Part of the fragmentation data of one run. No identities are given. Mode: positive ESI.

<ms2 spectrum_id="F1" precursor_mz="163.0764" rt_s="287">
<mz_array>98.9755 105.0349</mz_array>
<intensity_array>115 999</intensity_array>
</ms2>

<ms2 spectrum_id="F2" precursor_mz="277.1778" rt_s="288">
<mz_array>95.0798 99.0505 105.0278 107.0879 157.9220 161.1057 163.1151 167.1350 173.0799 179.0937 193.1155 195.1299 205.1657 231.0971 241.1940 259.1678 259.2077 277.1780</mz_array>
<intensity_array>69 82 102 146 105 171 89 81 122 87 99 92 128 87 132 79 84 999</intensity_array>
</ms2>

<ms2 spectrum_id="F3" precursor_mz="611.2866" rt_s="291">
<mz_array>233.0812 249.1389 267.1596 269.1347 270.1333 292.1007 337.0686 337.1014 364.2723 365.1373 366.1389 385.1816 489.2061 608.2784 609.2110 609.2586 609.3155 609.3803</mz_array>
<intensity_array>48 39 31 39 33 30 31 57 29 999 260 31 53 32 65 158 45 36</intensity_array>
</ms2>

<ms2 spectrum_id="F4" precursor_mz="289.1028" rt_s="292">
<mz_array>91.0296 165.1222 177.1266 187.1454 199.1193 217.0805 217.1903 228.0950 233.1994 249.1316 251.2044 253.1144 253.2055 253.2283 269.1704 269.2010 270.2044 272.2072</mz_array>
<intensity_array>686 548 656 323 607 480 999 480 519 352 744 323 362 372 441 362 607 460</intensity_array>
</ms2>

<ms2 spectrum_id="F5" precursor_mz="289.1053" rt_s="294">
<mz_array>113.0972 188.1060 192.0807 192.1689 225.2220 235.2144 243.0646 248.1275 253.2084 253.2266 256.9354 269.1911 271.0708 271.1179 271.1967 271.2237 287.1745</mz_array>
<intensity_array>850 482 677 528 999 746 631 517 482 586 310 746 758 367 631 459 631</intensity_array>
</ms2>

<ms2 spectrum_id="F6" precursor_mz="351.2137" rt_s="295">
<mz_array>97.0862 99.1142 106.0286 133.0723 137.0967 166.0784 181.1034 261.1859 277.2325 306.2057 313.1723 317.2167 327.1609 332.2281 333.2090 349.1436 349.2003 351.2123</mz_array>
<intensity_array>104 122 123 88 111 95 106 88 88 106 86 92 88 106 118 159 321 999</intensity_array>
</ms2>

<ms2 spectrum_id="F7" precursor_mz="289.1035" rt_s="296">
<mz_array>91.0517 95.0908 99.0330 105.0310 127.0731 151.1563 160.9817 165.0846 215.0086 222.0455 227.0671 227.1318 230.1645 235.1945 251.2002 252.1863 261.1462 275.1409</mz_array>
<intensity_array>523 534 616 755 441 918 999 802 453 941 407 778 418 662 488 569 709 395</intensity_array>
</ms2>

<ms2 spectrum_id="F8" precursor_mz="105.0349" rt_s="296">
<mz_array>105.0340 105.0628</mz_array>
<intensity_array>999 201</intensity_array>
</ms2>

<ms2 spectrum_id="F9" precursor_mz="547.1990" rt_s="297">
<mz_array>151.1240 189.1029 208.1259 233.0830 240.0609 242.9439 251.1665 261.0519 261.1094 262.1093 307.1991 320.1933 335.0784 337.1046 338.1103 339.0864 467.2741 545.3381</mz_array>
<intensity_array>33 29 29 201 30 41 32 33 82 81 31 31 36 999 159 46 29 67</intensity_array>
</ms2>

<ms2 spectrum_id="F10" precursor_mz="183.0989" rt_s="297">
<mz_array>113.9588 113.9730 139.9673 159.9292 159.9727 160.9778 165.0787 177.9802</mz_array>
<intensity_array>482 646 999 564 893 964 576 623</intensity_array>
</ms2>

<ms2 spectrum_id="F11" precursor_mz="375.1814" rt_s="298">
<mz_array>109.0662 113.0964 139.0780 149.0579 195.1217 221.0715 236.1327 237.1722 258.0994 266.2295 267.1128 273.1240 291.1970 310.0465 355.2157 357.2205 373.1595 373.3012</mz_array>
<intensity_array>403 442 534 999 426 581 519 658 550 380 364 411 364 589 387 573 542 442</intensity_array>
</ms2>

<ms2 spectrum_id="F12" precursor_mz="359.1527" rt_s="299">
<mz_array>95.0915 105.0377 113.0954 163.0770 177.0793 179.0683 207.1245 213.1077 285.1953 289.0623 295.1111 325.2304 339.2479 341.2049 341.2304 344.2041 357.1802 359.1482</mz_array>
<intensity_array>162 148 119 999 119 139 114 144 141 116 112 146 114 217 119 125 137 960</intensity_array>
</ms2>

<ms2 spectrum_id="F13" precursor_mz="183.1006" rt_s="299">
<mz_array>113.9591 123.1180 125.0504 141.9669 147.0555 161.9585 177.9863 183.0987</mz_array>
<intensity_array>56 44 258 431 234 137 246 999</intensity_array>
</ms2>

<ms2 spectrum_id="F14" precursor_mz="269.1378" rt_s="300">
<mz_array>114.1115 116.1070 121.0199 149.1222 167.1147 193.0808 193.1012 210.0451 244.9730 250.1503 251.1959 253.1495 262.1119 267.1661</mz_array>
<intensity_array>535 454 686 333 686 454 585 595 182 373 999 565 404 545</intensity_array>
</ms2>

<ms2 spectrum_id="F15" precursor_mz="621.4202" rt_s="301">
<mz_array>194.1208 213.1134 276.1809 279.1680 307.0240 307.0938 307.1548 308.0997 335.2151 337.1019 338.1059 339.1650 365.1342 371.2235 403.1624 619.2989 619.3736 621.4169</mz_array>
<intensity_array>34 31 29 35 29 876 36 150 41 258 32 32 61 31 30 49 102 999</intensity_array>
</ms2>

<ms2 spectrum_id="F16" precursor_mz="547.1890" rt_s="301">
<mz_array>193.1175 211.1354 227.1328 233.0791 262.0609 262.1128 272.1840 307.0966 308.0964 309.1550 326.2138 335.2191 337.1034 338.1170 495.2969 510.3309 545.2917 545.3130</mz_array>
<intensity_array>55 55 48 257 55 89 49 468 56 53 57 55 999 190 48 49 77 95</intensity_array>
</ms2>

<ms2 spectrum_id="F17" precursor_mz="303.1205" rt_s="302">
<mz_array>109.1047 119.0384 120.1023 125.1252 145.0934 164.0894 175.1494 177.1301 183.0693 187.1226 245.0631 246.0690 249.2325 261.1491 261.2003 267.2390 296.0437 303.1184</mz_array>
<intensity_array>86 72 68 112 70 70 56 85 47 73 66 69 56 60 56 108 50 999</intensity_array>
</ms2>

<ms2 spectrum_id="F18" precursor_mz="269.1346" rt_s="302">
<mz_array>97.0937 131.0847 149.1385 157.1626 194.1770 206.1850 219.0909 225.1799 229.2213 231.2134 233.1828 247.0096 251.1601 251.1940 267.0598 267.1397 267.1698 269.1316</mz_array>
<intensity_array>105 89 69 70 82 70 53 67 86 94 60 55 74 67 118 84 82 999</intensity_array>
</ms2>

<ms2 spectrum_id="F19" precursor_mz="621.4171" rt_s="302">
<mz_array>173.1197 222.1110 227.1282 261.0487 303.1234 307.0964 307.1470 307.1938 308.0825 309.1070 309.1613 333.1986 337.1079 338.1087 351.1678 365.1396 619.3398 621.4175</mz_array>
<intensity_array>71 56 65 63 72 660 59 61 86 61 71 72 232 127 63 68 103 999</intensity_array>
</ms2>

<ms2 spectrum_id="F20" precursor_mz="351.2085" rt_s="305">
<mz_array>95.0799 113.1031 150.0953 190.1005 225.0657 225.1392 233.0951 235.1759 250.7368 257.0412 291.1733 291.1900 294.1639 316.1994 318.2130 335.1911 349.1519 349.2115</mz_array>
<intensity_array>428 271 295 261 359 280 280 364 276 251 305 384 256 305 256 344 409 999</intensity_array>
</ms2>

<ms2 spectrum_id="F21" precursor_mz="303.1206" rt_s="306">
<mz_array>95.0465 107.0900 167.0573 175.0928 181.0797 209.0323 215.1812 219.1817 244.0841 256.1591 265.2093 269.0885 283.0276 285.1640 301.1410 301.2047 303.1190</mz_array>
<intensity_array>105 128 58 94 59 80 78 53 67 56 78 64 45 111 42 128 999</intensity_array>
</ms2>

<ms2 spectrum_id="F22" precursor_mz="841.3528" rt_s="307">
<mz_array>231.1247 279.1682 339.1774 421.1964 531.2765 541.2426 601.2770 602.2733 661.2905 662.2816 721.2650 721.3160 722.2853 781.2438 781.3130 782.2473 782.3335 841.3475</mz_array>
<intensity_array>32 59 30 32 34 74 47 37 79 35 37 55 31 68 189 39 48 999</intensity_array>
</ms2>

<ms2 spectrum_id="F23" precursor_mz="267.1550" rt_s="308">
<mz_array>99.0442 99.0836 105.0319 124.0783 155.1010 189.1599 192.1425 203.1410 207.0826 227.1273 231.0966 245.1154 249.1489 263.0556 265.1335 265.1665 265.2521</mz_array>
<intensity_array>999 328 884 827 570 884 471 927 856 542 685 528 628 200 570 813 471</intensity_array>
</ms2>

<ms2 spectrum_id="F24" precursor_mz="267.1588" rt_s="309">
<mz_array>93.0700 99.0846 105.0253 125.0969 148.8414 167.1349 168.1296 184.0752 211.0334 227.0357 231.1402 237.1183 249.1430 249.1748 250.1168 251.1910 263.0749 265.2632</mz_array>
<intensity_array>563 425 542 999 872 638 510 478 531 531 340 510 627 425 329 447 489 383</intensity_array>
</ms2>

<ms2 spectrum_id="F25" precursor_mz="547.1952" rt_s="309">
<mz_array>163.0762 193.0815 227.1267 231.1236 233.0288 233.0789 234.0860 245.9392 261.1176 262.1141 296.1577 301.0582 307.1920 337.0338 337.1027 338.0975 544.3559 545.3443</mz_array>
<intensity_array>58 44 56 51 64 173 78 43 83 44 49 40 55 108 999 165 57 214</intensity_array>
</ms2>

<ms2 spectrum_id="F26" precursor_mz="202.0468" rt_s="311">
<mz_array>127.0739 165.0835 202.0463</mz_array>
<intensity_array>192 165 999</intensity_array>
</ms2>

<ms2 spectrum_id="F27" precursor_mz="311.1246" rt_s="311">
<mz_array>93.0669 96.0657 107.0861 113.0561 143.1014 165.1284 193.1621 230.1091 233.0227 259.2048 275.2378 277.1613 277.2038 291.1973 292.1914 295.2308 309.2005 311.1268</mz_array>
<intensity_array>172 144 194 156 154 310 240 187 164 204 166 179 310 225 217 999 379 883</intensity_array>
</ms2>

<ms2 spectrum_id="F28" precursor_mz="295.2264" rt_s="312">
<mz_array>93.0746 95.0824 109.1063 121.0965 123.1197 161.1351 167.0901 180.1379 182.0692 195.1366 201.1648 211.1054 219.1173 237.1017 277.2118 279.2233 293.2014 295.2224</mz_array>
<intensity_array>371 288 336 506 340 257 249 292 275 327 550 305 270 253 489 925 358 999</intensity_array>
</ms2>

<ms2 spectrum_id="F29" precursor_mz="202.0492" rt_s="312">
<mz_array>174.0455 202.0508</mz_array>
<intensity_array>158 999</intensity_array>
</ms2>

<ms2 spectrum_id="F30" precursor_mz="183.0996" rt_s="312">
<mz_array>125.0523 147.0832 149.1363 178.0622</mz_array>
<intensity_array>999 850 943 980</intensity_array>
</ms2>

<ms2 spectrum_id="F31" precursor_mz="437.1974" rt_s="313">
<mz_array>89.0537 95.0745 105.0373 177.0864 191.1077 206.0644 211.1226 224.1081 237.0797 256.2167 259.1576 265.1394 271.2034 358.2652 375.2300 404.2942 435.2318 435.2670</mz_array>
<intensity_array>205 222 295 208 198 170 246 201 184 215 194 180 184 212 166 229 683 999</intensity_array>
</ms2>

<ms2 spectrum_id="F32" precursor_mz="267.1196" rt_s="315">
<mz_array>83.0856 85.0986 99.0842 179.1675 225.0998 233.2226 249.2096 250.2238 251.0785 251.1976 262.0516 265.1464</mz_array>
<intensity_array>526 516 699 612 440 773 612 505 419 870 645 999</intensity_array>
</ms2>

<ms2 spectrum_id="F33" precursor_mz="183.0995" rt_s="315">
<mz_array>106.0789 113.9450 141.9392 159.9679 165.0352 165.1251 183.1027</mz_array>
<intensity_array>192 229 172 242 45 119 999</intensity_array>
</ms2>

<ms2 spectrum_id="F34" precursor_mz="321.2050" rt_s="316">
<mz_array>95.0867 103.0548 105.0386 149.0514 163.0762 191.0778 195.0902 214.0898 233.0987 251.0793 259.1729 303.0584 303.2104 305.1822 313.0855 319.1927 319.2288 321.2065</mz_array>
<intensity_array>58 46 68 57 44 72 58 72 50 47 83 46 47 57 58 61 84 999</intensity_array>
</ms2>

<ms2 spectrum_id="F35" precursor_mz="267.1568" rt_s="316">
<mz_array>105.0300 129.1260 140.1089 147.1252 157.1084 183.0950 206.1412 227.0504 232.1448 233.2134 238.1560 248.0861 249.1414 250.1102 250.2285 251.1888 265.2483 267.1544</mz_array>
<intensity_array>115 87 72 73 61 62 87 64 126 84 86 59 64 90 103 70 125 999</intensity_array>
</ms2>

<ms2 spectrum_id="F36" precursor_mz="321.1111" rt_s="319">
<mz_array>105.0319 162.0875 164.0694 179.1581 185.0793 195.1399 199.1350 202.1286 203.1470 251.1607 280.0560 283.0647 295.0878 301.3123 319.2273 319.2791 319.3167 321.1096</mz_array>
<intensity_array>186 160 120 139 101 122 99 172 113 179 110 153 99 113 228 595 423 999</intensity_array>
</ms2>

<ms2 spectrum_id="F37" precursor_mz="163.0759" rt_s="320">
<mz_array>105.0274 163.0772</mz_array>
<intensity_array>15 999</intensity_array>
</ms2>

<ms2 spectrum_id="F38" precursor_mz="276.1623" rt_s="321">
<mz_array>91.0522 93.0732 105.0049 105.0346 106.0116 109.0693 154.0681 154.1287 155.1337 177.1295 219.1454 221.1030 221.1287 246.1238 249.2232 257.0892 258.1687 276.1599</mz_array>
<intensity_array>88 92 67 630 79 50 74 55 42 53 56 50 64 54 40 44 46 999</intensity_array>
</ms2>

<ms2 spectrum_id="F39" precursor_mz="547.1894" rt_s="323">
<mz_array>118.0899 149.0635 192.0913 199.1335 211.1015 227.1340 230.2252 231.0991 233.0795 291.1514 304.2573 319.1786 337.1049 338.1046 339.0443 339.1035 529.3240 545.3523</mz_array>
<intensity_array>87 107 68 68 65 93 80 63 336 78 62 72 999 166 61 64 67 180</intensity_array>
</ms2>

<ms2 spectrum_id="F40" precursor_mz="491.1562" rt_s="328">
<mz_array>105.0319 106.0348 149.0599 150.0646 160.9652 160.9919 197.0094 267.0574 285.0628 334.0382 334.0977 335.0995 345.0602 371.0855 372.0818 389.0929 475.1003 476.1087</mz_array>
<intensity_array>356 60 343 67 47 117 66 74 71 46 999 95 63 137 45 69 330 106</intensity_array>
</ms2>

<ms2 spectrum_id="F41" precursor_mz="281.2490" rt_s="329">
<mz_array>83.0874 92.0633 95.0882 97.1007 111.1207 121.1010 133.0921 151.1110 155.1836 166.1023 169.1161 175.1507 176.1512 211.1404 245.2157 245.2331 246.2280 263.2289</mz_array>
<intensity_array>721 349 416 372 355 422 416 394 383 466 427 394 361 383 588 583 433 999</intensity_array>
</ms2>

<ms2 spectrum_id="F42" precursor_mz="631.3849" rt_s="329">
<mz_array>149.0598 150.0630 189.1148 227.1268 253.1416 263.2353 281.2320 281.2591 299.2625 315.1235 317.1387 317.2669 319.1896 319.2252 337.1079 338.1116 415.2315 475.1707</mz_array>
<intensity_array>999 116 53 68 76 54 75 81 263 159 77 71 79 53 354 99 78 58</intensity_array>
</ms2>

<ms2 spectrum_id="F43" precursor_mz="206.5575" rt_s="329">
<mz_array>105.0353 106.0412 106.0723 109.0977 147.0504 179.0054 182.9795 195.0318 195.1741 197.0134 204.0565</mz_array>
<intensity_array>999 47 25 83 93 144 93 109 37 122 103</intensity_array>
</ms2>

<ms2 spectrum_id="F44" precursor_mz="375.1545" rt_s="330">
<mz_array>91.0489 99.0485 105.0384 135.1184 149.0615 150.0491 150.0666 163.0430 163.0816 207.1840 249.1377 267.1614 271.2124 291.1805 315.0936 320.2493 359.2071 373.2503</mz_array>
<intensity_array>77 84 71 71 999 69 111 64 75 65 120 94 65 69 76 68 82 102</intensity_array>
</ms2>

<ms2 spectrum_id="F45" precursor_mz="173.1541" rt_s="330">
<mz_array>85.0996 89.0607 102.0659 103.0754 173.1566</mz_array>
<intensity_array>129 407 66 255 999</intensity_array>
</ms2>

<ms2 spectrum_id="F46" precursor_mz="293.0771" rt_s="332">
<mz_array>106.0432 111.0801 119.0768 123.1010 149.0612 171.1240 191.1428 197.8662 212.1653 231.2006 235.1484 241.1867 246.1868 274.1698 277.2248 289.2051 291.1857 293.0778</mz_array>
<intensity_array>65 37 46 37 185 71 93 52 37 41 63 43 36 50 57 59 94 999</intensity_array>
</ms2>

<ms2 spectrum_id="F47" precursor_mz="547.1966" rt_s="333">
<mz_array>105.0366 183.1279 207.0564 227.1933 233.0375 233.0772 245.2184 261.1081 291.1989 309.1747 337.1028 337.2336 338.1065 363.2090 545.1705 545.1971 545.2919 545.3477</mz_array>
<intensity_array>30 28 36 34 34 248 32 43 41 38 999 59 216 35 56 62 65 87</intensity_array>
</ms2>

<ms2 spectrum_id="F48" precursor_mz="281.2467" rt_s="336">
<mz_array>81.0702 95.0839 107.0844 111.1104 127.0864 131.0847 163.1349 165.1252 174.9687 175.1120 179.1373 197.1278 207.1865 245.2303 253.2372 263.2308 264.2457 279.1925</mz_array>
<intensity_array>441 572 448 634 414 406 455 400 441 551 441 510 393 999 441 537 475 420</intensity_array>
</ms2>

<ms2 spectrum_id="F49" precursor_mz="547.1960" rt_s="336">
<mz_array>149.0587 150.0590 233.0778 236.1513 257.0638 275.1256 303.1124 309.0208 309.1657 337.1029 337.2369 338.0322 338.1071 339.0988 339.2475 345.2101 545.1652 545.3214</mz_array>
<intensity_array>44 30 147 36 32 32 32 31 41 999 43 30 257 70 61 31 60 154</intensity_array>
</ms2>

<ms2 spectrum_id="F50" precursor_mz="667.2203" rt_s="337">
<mz_array>233.0701 337.0027 337.1032 337.2306 338.1075 351.2402 353.0982 353.1564 353.1878 354.0766 354.2159 355.0767 355.1231 369.1884 471.1853 665.2441 665.3141 665.3503</mz_array>
<intensity_array>48 26 999 63 172 27 110 41 32 24 24 23 35 25 25 28 33 49</intensity_array>
</ms2>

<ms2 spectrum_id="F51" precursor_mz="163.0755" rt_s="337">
<mz_array>93.0657 105.0238 105.0360</mz_array>
<intensity_array>291 483 999</intensity_array>
</ms2>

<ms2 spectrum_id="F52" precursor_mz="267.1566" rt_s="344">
<mz_array>87.0453 95.0856 97.9928 109.1055 113.0980 123.0825 149.0637 166.0992 191.1740 205.1888 215.0033 221.1820 233.1471 250.1990 251.1595 251.1948 265.2040 267.1557</mz_array>
<intensity_array>61 40 61 62 76 73 64 65 67 89 54 45 40 55 101 116 51 999</intensity_array>
</ms2>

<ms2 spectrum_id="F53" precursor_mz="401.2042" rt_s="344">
<mz_array>165.1315 175.1174 177.0568 177.1677 201.1438 203.1059 203.1422 206.1947 215.1029 248.0326 253.1580 281.1599 382.2356 383.2097 385.2315 399.2142 399.3002 401.1988</mz_array>
<intensity_array>149 95 266 103 138 105 107 173 134 163 128 97 114 107 111 140 413 999</intensity_array>
</ms2>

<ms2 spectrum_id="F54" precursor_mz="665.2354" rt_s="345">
<mz_array>337.1064 338.1089 351.1201 352.1243 353.1290 663.2808 663.4295</mz_array>
<intensity_array>870 183 999 180 22 23 57</intensity_array>
</ms2>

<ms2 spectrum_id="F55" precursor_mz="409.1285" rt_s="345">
<mz_array>86.0514 136.1149 148.0648 161.1351 163.1452 167.0872 206.1034 217.1162 251.1815 275.1312 277.2175 281.2182 313.1466 350.1097 375.2311 386.2383 391.2892 409.1303</mz_array>
<intensity_array>56 64 57 69 86 94 78 74 56 62 101 59 57 54 64 81 78 999</intensity_array>
</ms2>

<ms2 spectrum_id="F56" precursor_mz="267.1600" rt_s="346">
<mz_array>95.0866 98.9855 118.9774 123.1190 125.1149 223.1732 227.0649 231.2131 248.1446 249.1437 250.1546 251.1936 255.1439 262.0965 265.2081 267.1612</mz_array>
<intensity_array>81 75 76 86 120 153 38 63 83 85 88 211 123 66 111 999</intensity_array>
</ms2>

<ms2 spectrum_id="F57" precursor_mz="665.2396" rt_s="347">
<mz_array>95.0181 211.0410 267.1191 290.1190 335.2338 337.1048 338.1134 339.1013 346.1860 349.2155 351.1211 352.1150 353.0768 353.2104 626.3277 663.1029 663.3874 663.4336</mz_array>
<intensity_array>37 37 43 37 50 979 313 38 63 53 999 202 44 43 37 46 172 350</intensity_array>
</ms2>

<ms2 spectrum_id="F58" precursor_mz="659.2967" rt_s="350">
<mz_array>135.1032 168.1120 169.0498 169.0927 263.0948 273.2193 289.1220 308.0358 329.1402 337.0076 337.0672 337.0987 345.1801 346.1858 347.1621 348.1785 364.9766 656.4343</mz_array>
<intensity_array>26 33 27 29 30 29 39 25 26 25 47 152 999 120 92 27 28 29</intensity_array>
</ms2>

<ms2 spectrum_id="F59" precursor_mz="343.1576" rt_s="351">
<mz_array>99.0258 105.0318 149.0600 163.0758 164.0486 164.0750 255.1486 255.2261 256.1735 269.1134 287.0737 292.9078 296.2073 300.1982 323.1855 326.2204 341.0557 341.2746</mz_array>
<intensity_array>28 137 39 999 39 77 32 28 27 33 31 31 39 30 35 34 27 71</intensity_array>
</ms2>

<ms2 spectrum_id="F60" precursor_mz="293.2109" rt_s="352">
<mz_array>91.0571 99.0463 113.0967 135.0821 135.1212 137.1352 153.0708 154.1244 160.9965 189.1215 201.1718 215.0117 245.1732 247.2037 253.1370 275.2110 277.2218 291.1990</mz_array>
<intensity_array>621 327 369 546 487 621 655 596 353 412 311 445 361 437 353 991 958 999</intensity_array>
</ms2>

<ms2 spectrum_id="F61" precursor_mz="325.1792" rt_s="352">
<mz_array>95.0123 121.1044 139.1153 156.9901 167.1103 213.0537 214.0107 215.0097 265.1712 268.2726 269.0675 269.1187 307.2684 310.2922 310.3146 323.2186 323.2548 325.1785</mz_array>
<intensity_array>92 219 117 467 101 999 85 94 72 73 91 892 227 72 75 84 72 357</intensity_array>
</ms2>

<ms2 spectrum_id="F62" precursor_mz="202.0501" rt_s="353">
<mz_array>87.0212 160.9154 202.0489</mz_array>
<intensity_array>222 46 999</intensity_array>
</ms2>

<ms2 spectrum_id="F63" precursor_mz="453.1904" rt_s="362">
<mz_array>107.0876 169.1329 172.1711 183.0965 230.1982 245.0891 263.1842 267.0880 285.0791 287.2467 292.1523 331.1523 331.2856 339.2585 367.0697 435.2983 451.2719 453.1870</mz_array>
<intensity_array>39 50 38 44 47 48 41 41 41 43 45 176 36 40 38 46 78 999</intensity_array>
</ms2>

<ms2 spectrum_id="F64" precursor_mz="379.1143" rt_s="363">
<mz_array>163.0706 164.0849 193.1458 195.1798 207.1441 233.0686 257.0079 258.2478 268.1450 311.1883 319.2073 337.0710 337.1941 341.1860 345.2551 377.0797 377.1251 377.2229</mz_array>
<intensity_array>581 470 341 436 572 504 589 367 410 495 410 367 427 316 325 376 495 999</intensity_array>
</ms2>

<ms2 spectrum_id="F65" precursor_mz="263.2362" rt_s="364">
<mz_array>95.0897 135.1199 161.0915 163.1472 165.1362 165.1699 166.1291 189.1629 245.2283 246.2210</mz_array>
<intensity_array>981 964 823 823 789 754 596 946 946 999</intensity_array>
</ms2>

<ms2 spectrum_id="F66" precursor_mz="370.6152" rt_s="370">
<mz_array>105.0345 106.0304 163.0421 163.0766 164.0787 212.9828 230.2067 253.0154 253.0347 274.1510 289.1685 293.0320 308.1057 309.0586 312.0650 315.1679 355.2643 368.1425</mz_array>
<intensity_array>500 43 54 999 255 41 43 69 42 47 41 62 45 40 44 51 45 148</intensity_array>
</ms2>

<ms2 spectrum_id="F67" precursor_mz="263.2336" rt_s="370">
<mz_array>95.0845 137.1009 163.0733 179.1814 193.0726 193.1240 193.1652 193.2310 219.2074 245.2177 246.2072 263.2325</mz_array>
<intensity_array>114 95 107 93 133 422 112 62 76 261 93 999</intensity_array>
</ms2>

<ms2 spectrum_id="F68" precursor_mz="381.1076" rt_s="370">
<mz_array>99.0708 107.0855 147.1165 154.1269 173.1367 210.1777 213.1510 221.1382 223.1705 246.1792 267.1656 281.2210 328.0523 344.2762 359.2329 362.2998 363.2144 381.1034</mz_array>
<intensity_array>328 121 185 225 128 164 157 161 178 228 175 128 143 136 239 189 264 999</intensity_array>
</ms2>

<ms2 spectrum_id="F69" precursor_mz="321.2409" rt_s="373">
<mz_array>91.0517 97.0997 139.1257 153.1196 161.1245 173.1380 173.9610 263.2287 281.2464 292.1919 303.2364 305.2521 321.2373</mz_array>
<intensity_array>55 42 35 30 47 41 37 50 155 35 51 44 999</intensity_array>
</ms2>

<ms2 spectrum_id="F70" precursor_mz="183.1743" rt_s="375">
<mz_array>81.0702 83.0785 85.0988 86.1073 95.0853 96.0915 97.1075 99.1167 109.0991 110.0904 113.1206 123.1037 137.0980 156.1799 165.0912 165.1244 183.1709</mz_array>
<intensity_array>181 305 700 121 462 133 278 160 993 187 124 163 181 223 112 163 999</intensity_array>
</ms2>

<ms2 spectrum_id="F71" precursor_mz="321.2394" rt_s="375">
<mz_array>102.0289 152.1032 161.1178 169.1078 197.1541 221.1988 221.2291 257.1361 262.1554 263.2327 274.2158 275.1519 275.1988 302.2065 303.2267 318.7791 319.1543 321.2407</mz_array>
<intensity_array>58 59 28 43 24 48 39 43 29 41 43 40 32 25 40 29 36 999</intensity_array>
</ms2>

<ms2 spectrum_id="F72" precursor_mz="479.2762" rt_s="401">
<mz_array>137.0005 191.0124 193.0627 200.9963 219.0056 220.0072 237.0154 249.1229 275.0654 293.0802 349.1407 350.1424 405.2006 406.2084 423.2159 465.3779 477.3253 479.2762</mz_array>
<intensity_array>168 94 124 68 999 91 136 57 76 119 366 50 338 65 159 100 46 928</intensity_array>
</ms2>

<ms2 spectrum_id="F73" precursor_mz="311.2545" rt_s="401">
<mz_array>136.0334 141.1320 149.1016 167.1291 181.1645 183.1356 191.0772 197.1462 215.1455 219.1463 234.2222 265.2462 265.2701 277.1854 292.2447 293.2530 309.2101 311.2560</mz_array>
<intensity_array>50 52 33 56 38 32 62 121 50 39 31 46 43 36 40 119 51 999</intensity_array>
</ms2>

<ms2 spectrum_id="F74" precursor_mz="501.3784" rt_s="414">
<mz_array>117.0937 163.1441 167.0765 175.1253 193.1162 212.1280 233.1777 261.0987 309.1624 321.2507 328.3212 499.1085 499.1434 499.1852 499.2611 499.3110 499.3663 501.3744</mz_array>
<intensity_array>35 24 23 28 30 23 33 35 32 29 35 39 27 35 39 26 62 999</intensity_array>
</ms2>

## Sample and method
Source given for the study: environmental samples
MS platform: maXis
Treatment: cadaver decomposition
Setting: temperate forest facility
Material: soil swab near human cadaver
Method: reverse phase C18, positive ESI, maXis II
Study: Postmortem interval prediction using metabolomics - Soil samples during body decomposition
